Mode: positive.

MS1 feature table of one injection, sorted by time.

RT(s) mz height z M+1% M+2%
788 125.977 1.6e1 - - -
789 165.990 1.8e1 - - -
789 279.210 1.6e1 - - -
790 100.014 1.8e1 - - -
790 201.014 1.3e1 - - -
790 639.175 1.0e1 - - -
790 243.887 2.8e1 - - -
790 158.963 2.5e1 - - -
790 526.432 2.0e1 - - -
790 101.509 1.3e1 - - -
791 110.020 3.5e1 - - -
791 144.988 1.3e1 - - -
791 591.099 1.1e1 - - -
791 507.340 1.1e1 - - -
791 493.176 2.3e1 - - -
791 117.965 1.3e1 - - -
791 409.088 1.0e1 - - -
792 101.074 2.0e1 - - -
792 245.229 1.6e1 - - -
792 138.974 1.0e1 - - -
793 155.012 1.4e1 - - -
793 457.239 5.3e1 1 31 -
793 489.174 2.3e1 - - -
793 264.250 2.0e1 - - -
794 492.179 2.1e1 - - -
794 531.383 1.7e1 - - -
794 870.511 1.6e1 - - -
794 510.460 1.3e1 - - -
794 589.103 1.2e1 - - -
795 115.970 3.0e1 - - -
795 593.116 1.5e1 - - -
795 339.279 1.1e1 - - -
796 141.966 5.7e1 - - -
796 182.968 3.0e1 - - -
796 493.169 2.8e1 - - -
797 158.971 3.1e1 - - -
797 482.410 1.9e1 - - -
797 110.021 2.6e1 - - -
798 436.265 2.7e1 - - -
799 223.995 1.9e1 - - -
799 593.106 1.7e1 - - -
799 165.988 1.5e1 - - -
799 113.018 2.5e1 - - -
799 639.192 1.3e1 - - -
800 488.160 1.2e1 - - -
800 313.909 9.4e0 - - -
801 184.993 4.8e1 - - -
801 482.417 2.5e1 - - -
801 869.507 2.4e1 - - -
801 269.172 1.1e1 - - -
801 138.973 1.1e1 - - -
801 457.241 2.7e1 - - -
801 154.969 1.1e1 - - -
802 140.998 4.1e1 - - -
802 245.888 1.8e1 - - -
802 395.075 1.1e1 - - -
802 186.977 2.8e1 - - -
802 110.018 2.6e1 - - -
803 336.333 2.0e1 - - -
803 489.183 1.7e1 - - -
804 182.972 2.9e1 - - -
804 165.994 1.6e1 - - -
805 139.990 5.5e1 - - -
805 245.226 1.0e1 - - -
806 117.965 1.6e1 - - -
806 138.973 1.0e1 - - -
806 158.967 2.0e1 - - -
807 243.891 3.3e1 - - -
807 115.968 3.7e1 - - -
807 145.964 2.8e1 - - -
808 263.239 2.3e1 - - -
808 263.246 2.3e1 - - -
808 313.909 1.2e1 - - -
809 100.963 1.1e1 - - -
810 223.995 2.4e1 - - -
811 138.979 1.8e1 - - -
811 145.958 2.4e1 - - -
811 639.137 1.3e1 - - -
812 112.519 3.2e1 - - -
812 142.993 1.6e1 - - -
812 144.984 1.5e1 - - -
812 154.968 1.3e1 - - -
813 141.960 3.8e1 - - -
814 538.199 3.6e1 - - -
814 509.289 2.3e1 - - -
814 487.368 1.6e1 - - -
814 532.350 1.4e1 - - -
814 542.193 2.3e1 - - -
814 541.679 1.5e1 - - -
814 289.608 1.1e1 - - -
815 300.984 3.2e1 - - -
815 270.607 3.0e1 - - -
815 947.519 2.4e1 - - -
815 241.886 2.2e1 - - -
815 580.231 2.2e1 - - -
815 562.313 1.3e1 - - -
815 492.281 1.3e1 - - -
815 1021.465 5.5e1 - - -
815 506.261 4.8e1 - - -
815 967.578 3.2e1 - - -
815 987.543 2.7e1 - - -
815 543.200 2.3e1 - - -
815 685.133 1.8e1 - - -
815 101.076 1.6e1 - - -
816 271.101 4.7e1 - - -
816 512.227 3.2e1 - - -
816 1023.465 2.9e1 - - -
816 639.137 2.7e1 - - -
816 115.972 2.4e1 - - -
816 512.737 2.1e1 - - -
816 948.552 1.2e1 - - -
816 711.204 4.1e1 - - -
816 509.296 3.2e1 - - -
816 182.970 3.0e1 - - -
816 1019.471 2.8e1 - - -
816 521.219 1.3e1 - - -
817 511.238 5.9e1 - - -
817 291.120 2.2e1 - - -
817 443.339 2.2e1 - - -
817 271.598 1.7e1 - - -
817 101.011 1.2e1 - - -
817 711.217 3.8e1 - - -
817 536.191 3.8e1 - - -
818 917.520 3.8e1 - - -
818 512.237 3.4e1 - - -
818 539.682 2.0e1 - - -
818 528.345 1.6e1 - - -
818 541.689 9.8e0 - - -
818 987.522 2.8e1 - - -
819 578.191 5.3e1 - - -
819 537.199 5.3e1 - - -
819 304.976 4.0e1 - - -
819 270.602 2.8e1 - - -
819 154.971 1.6e1 - - -
819 1025.451 1.0e1 - - -
819 485.296 1.4e1 - - -
820 291.612 3.2e1 - - -
820 918.520 1.6e1 - - -
820 641.138 1.6e1 - - -
820 582.214 1.3e1 - - -
821 511.230 4.7e1 - - -
821 948.525 1.1e1 - - -
821 399.317 1.5e1 - - -
821 101.509 1.4e1 - - -
822 290.616 5.6e1 - - -
822 270.604 2.6e1 - - -
822 277.221 2.1e1 - - -
822 241.888 1.8e1 - - -
822 713.204 1.2e1 - - -
823 639.123 2.6e1 - - -
823 158.969 2.0e1 - - -
823 780.340 1.0e1 - - -
823 112.518 2.6e1 - - -
823 712.204 1.0e1 - - -
824 537.200 4.2e1 - - -
824 746.580 1.2e1 - - -
824 165.994 1.9e1 - - -
825 101.072 2.4e1 - - -
825 918.539 1.5e1 - - -
825 377.337 1.1e1 - - -
826 271.102 3.8e1 - - -
826 243.888 2.7e1 - - -
826 524.379 4.7e1 - - -
826 270.599 2.4e1 - - -
826 145.963 1.9e1 - - -
827 524.371 5.7e1 - - -
827 115.968 2.7e1 - - -
828 418.247 1.5e1 - - -
828 496.427 1.4e1 - - -
828 284.918 1.3e1 - - -
828 182.967 3.2e1 - - -
828 511.734 1.2e1 - - -
829 245.887 1.9e1 - - -
829 142.994 1.5e1 - - -
829 140.999 3.6e1 - - -
829 110.019 2.3e1 - - -
829 263.239 2.3e1 - - -
829 506.272 1.7e1 - - -
830 241.887 2.0e1 - - -
830 125.974 1.0e1 - - -
831 304.983 1.1e1 - - -
831 435.259 1.6e1 - - -
831 707.481 1.1e1 - - -
832 141.969 4.9e1 - - -
832 408.377 2.2e1 - - -
832 385.304 1.7e1 - - -
832 101.508 1.8e1 - - -
833 263.244 2.1e1 - - -
833 101.013 1.0e1 - - -
834 241.894 2.5e1 - - -
834 145.959 2.2e1 - - -
834 102.127 1.2e1 - - -
835 243.893 4.8e1 - - -
836 112.517 2.9e1 - - -
836 111.522 5.0e1 - - -
837 143.963 6.0e1 - - -
837 541.211 1.1e1 - - -
838 141.983 4.0e1 - - -
839 243.888 4.8e1 - - -
839 352.324 1.5e1 - - -
